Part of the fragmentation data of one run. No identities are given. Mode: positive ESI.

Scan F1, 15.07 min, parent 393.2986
       m/z  rel. int.
---------------------
   149.021        999
   167.039        317
   158.995        233
   174.989        215
   189.002        188
   349.196        167
   150.030        164
   170.990        162
   391.271        160
   134.074        132
   203.016        129
   221.077        129
   293.867        122
   227.055        121
   201.047        119
   173.011        117
   199.023        117
   114.882        114
   163.146        114
   179.029        114
   131.003        111
   107.083        109

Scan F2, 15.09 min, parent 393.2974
       m/z  rel. int.
---------------------
   149.022        999
   174.990        394
   393.295        254
   199.025        177
   198.995        164
   158.994        160
   171.001        159
   267.093        155
   189.005        146
   331.170        132
   351.222        131
   244.094        117
   175.024        107
   153.026        106
   185.007        106
   233.912        106
   212.094        100
   222.178         99
   328.239         98
   213.044         96
   352.311         96
   311.875         95

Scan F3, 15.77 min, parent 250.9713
       m/z  rel. int.
---------------------
   115.960        999
   133.970        345
   113.963        124
   132.973         78
   116.961         78
   177.012         62
   111.963         61
   186.933         61
   117.959         58
    99.987         57
   193.075         56
   209.955         56
   144.098         53
   197.906         53
   223.924         53
   200.870         52
   151.940         51
   117.938         50
   181.885         50
   185.933         50
   203.938         50
   247.879         50

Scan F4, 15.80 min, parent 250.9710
       m/z  rel. int.
---------------------
   115.959        999
   133.969        548
   185.927        210
   113.963        160
   165.041        129
   117.961        127
   179.917        114
   150.918        108
   177.936        104
   152.998        100
   232.903         98
   117.999         97
   149.907         97
   227.969         97
   141.961         94
    62.074         91
   185.872         91
   165.112         89
   184.970         89
   207.886         89
   218.854         89
    89.025         86

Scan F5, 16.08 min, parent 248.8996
       m/z  rel. int.
---------------------
   115.959        999
   133.970        562
   174.903        198
   113.963        169
   182.962        130
   201.104        130
   219.985        125
   232.103        124
   140.992        122
   114.964        120
   186.929        117
   179.015        115
   112.880        113
   129.988        113
   156.978        113
   167.917        113
   162.013        111
   219.888        111
   148.988        108
   142.974        104
   170.914        104
   183.923        104

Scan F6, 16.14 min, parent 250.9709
       m/z  rel. int.
---------------------
   115.958        999
   133.967        306
   116.957        148
   152.950        117
   185.931        112
    99.987         96
   203.936         96
   189.877         86
   127.967         81
   150.038         80
   113.965         76
   210.894         75
   167.990         72
   208.942         71
   224.850         71
   211.050         70
   177.115         69
   130.980         67
   133.063         67
   242.872         67
    99.017         66
   141.954         66

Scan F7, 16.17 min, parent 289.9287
       m/z  rel. int.
---------------------
   115.959        999
   208.883        286
   133.971        280
   151.978        172
   175.909        146
   198.945        145
   241.153        133
   205.152        129
   197.953        127
   245.963        122
   249.042        117
   110.970        112
   145.899        112
   153.974        112
   152.944        111
   174.901        106
   229.849        106
   154.949        104
   168.922        102
   228.089        101
   153.946         99
   135.118         98

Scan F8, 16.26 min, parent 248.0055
       m/z  rel. int.
---------------------
   115.961        999
   133.966        269
   113.963        247
   131.972        213
   164.997        201
   183.915        181
   125.096        159
   141.001        157
   146.969        154
   135.868        152
   188.911        152
   149.931        149
   177.910        147
   194.994        147
   241.879        147
   188.998        145
    98.976        142
   114.962        142
   178.915        140
   151.006        137
   199.975        137
   183.941        135

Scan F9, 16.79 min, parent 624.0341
       m/z  rel. int.
---------------------
   622.030        999
   540.006        161
   477.992         64
   475.989         59
   393.968         51
   622.111         51
   558.018         44
   455.989         43
   413.977         43
   624.042         38
   541.002         33
   496.019         23
   287.948         22
   309.953         22
   292.925         21
   415.978         21
   621.828         20

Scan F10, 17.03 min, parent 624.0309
       m/z  rel. int.
---------------------
   622.028        999
   540.007        160
   558.015         52
   475.993         50
   331.950         49
   477.990         47
   455.987         44
   413.975         41
   624.030         31
   415.967         29
   351.965         25
   269.936         23
   393.970         22
   290.926         21
   541.003         21

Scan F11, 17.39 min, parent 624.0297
       m/z  rel. int.
---------------------
   622.028        999
   540.004        131
   558.017         73
   477.988         65
   541.009         56
   475.989         49
   351.959         43
   393.969         40
   415.977         34
   373.960         34
   290.926         28
   413.976         28
   457.979         26
   455.994         24
   336.946         24
   478.992         23
   168.003         22
   247.938         21
   559.009         20
   333.946         20

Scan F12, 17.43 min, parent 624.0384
       m/z  rel. int.
---------------------
   622.029        999
   540.005        141
   558.020         95
   477.991         62
   475.992         61
   541.014         53
   331.955         44
   413.973         43
   289.943         39
   353.960         28
   455.991         25
   415.971         24
   267.944         22
   311.950         22
   457.983         22
   333.945         22
   351.960         21
   433.991         21
   624.032         21
   373.967         20

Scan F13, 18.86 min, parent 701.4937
       m/z  rel. int.
---------------------
   373.233        999
   327.226        965
   374.236        329
   328.231        293
   351.250        138
   371.159         96
   371.249         78
   371.219         77
   327.274         67
   329.238         59
   184.070         53
   265.258         47
   375.246         46
   325.207         44
   372.255         43
   151.899         43
   137.852         42
   134.025         40
   209.986         36
   305.317         36
   322.170         36
   654.515         36

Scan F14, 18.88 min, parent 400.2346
       m/z  rel. int.
---------------------
   398.422        999
   189.003        863
   275.082        598
   353.182        583
   149.083        575
   172.047        568
   111.048        545
   341.295        545
   398.176        537
   159.120        522
   211.148        515
   139.077        507
   172.131        492
   161.985        484
   126.989        477
   165.082        477
   135.049        469
   362.226        469
   155.001        462
   248.080        462
   286.957        462
   111.117        454

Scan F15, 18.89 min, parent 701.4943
       m/z  rel. int.
---------------------
   327.227        999
   373.231        806
   374.236        318
   328.228        221
   373.287        200
   371.253        183
   371.165        171
   371.217        150
   325.227        147
   374.322        127
   148.138        123
   229.120        118
   259.251        115
   323.117        113
   527.251        113
   111.117        110
   306.068        108
   330.725        108
   452.086        108
   149.131        106
   329.227        104
   504.435        104

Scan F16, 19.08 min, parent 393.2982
       m/z  rel. int.
---------------------
   149.023        999
   170.996        232
   185.003        166
   174.991        145
   167.032        141
   125.984        139
   191.012        134
   184.982        132
   152.932        110
   158.998        102
   173.014        100
   227.064         98
   140.002         93
    98.973         90
   186.999         90
   151.011         88
   349.225         88
   367.197         88
   140.984         86
   313.181         86
   206.107         85
   136.035         82

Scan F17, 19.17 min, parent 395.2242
       m/z  rel. int.
---------------------
   174.989        999
   170.993        623
   189.007        606
   173.010        597
   158.994        579
   184.985        460
   185.010        398
   199.020        340
   131.000        320
   145.017        317
   156.979        312
   313.166        301
   142.998        294
   209.084        292
   116.972        249
   331.176        235
   176.988        220
   198.997        218
   153.022        213
   158.973        213
   181.052        206
   187.024        203

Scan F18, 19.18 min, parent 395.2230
       m/z  rel. int.
---------------------
   174.989        999
   189.005        641
   173.007        602
   170.996        596
   185.010        586
   184.986        474
   156.979        465
   331.178        427
   158.994        360
   199.025        324
   131.001        323
   199.004        322
   191.006        316
   181.053        313
   187.008        281
   176.986        276
   116.975        263
   143.001        259
   126.970        247
   213.008        243
    98.960        232
   209.085        213

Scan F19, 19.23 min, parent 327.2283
       m/z  rel. int.
---------------------
   327.229        999
   325.216        512
   210.888        304
   115.964        285
   117.960        281
   203.893        263
   215.892        256
   221.873        238
   220.864        227
   230.866        227
   245.874        220
   238.881        215
   217.884        202
    95.093        177
   149.034        174
   107.056        172
   203.864        170
   233.899        170
   135.118        168
   235.897        161
   246.036        156
   165.110        154

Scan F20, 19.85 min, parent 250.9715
       m/z  rel. int.
---------------------
   115.960        999
   133.971        511
   161.046        165
   116.962        147
   117.959        129
   203.942        127
   113.963        123
   227.966         77
   225.053         76
   188.922         74
   217.856         74
   120.845         71
   185.116         69
   131.980         68
   185.956         68
   190.931         68
   205.836         68
    66.043         67
    81.906         67
   217.882         67
   168.948         66
   247.980         66

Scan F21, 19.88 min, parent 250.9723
       m/z  rel. int.
---------------------
   115.960        999
   133.970        313
   113.963        107
   190.880        104
   116.951         91
   134.974         91
   151.981         86
   118.003         84
   188.974         84
   117.957         83
   186.926         75
   208.979         72
   116.967         71
   145.066         69
   185.925         68
   164.023         66
   211.946         66
   114.960         66
   199.026         65
   234.860         65
   211.886         64
   131.978         63

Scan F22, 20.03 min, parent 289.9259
       m/z  rel. int.
---------------------
   115.959        999
   143.882        199
   192.914        183
   174.897        182
   152.948        174
   190.878        172
   164.920        160
   145.895        151
   227.960        137
   219.905        129
   226.897        128
   129.904        123
   113.964        122
   133.969        117
   213.893        111
   110.899        108
   234.873        105
   131.970        102
   161.893        102
   171.872        102
   139.073        100
   190.905        100

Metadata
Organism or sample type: Homo sapiens
Acquired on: maXis
Study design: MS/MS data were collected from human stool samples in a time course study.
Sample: method: maXis instrument, MS/MS; material: stool
Title: Human Stool Study from Human Stool
Accession: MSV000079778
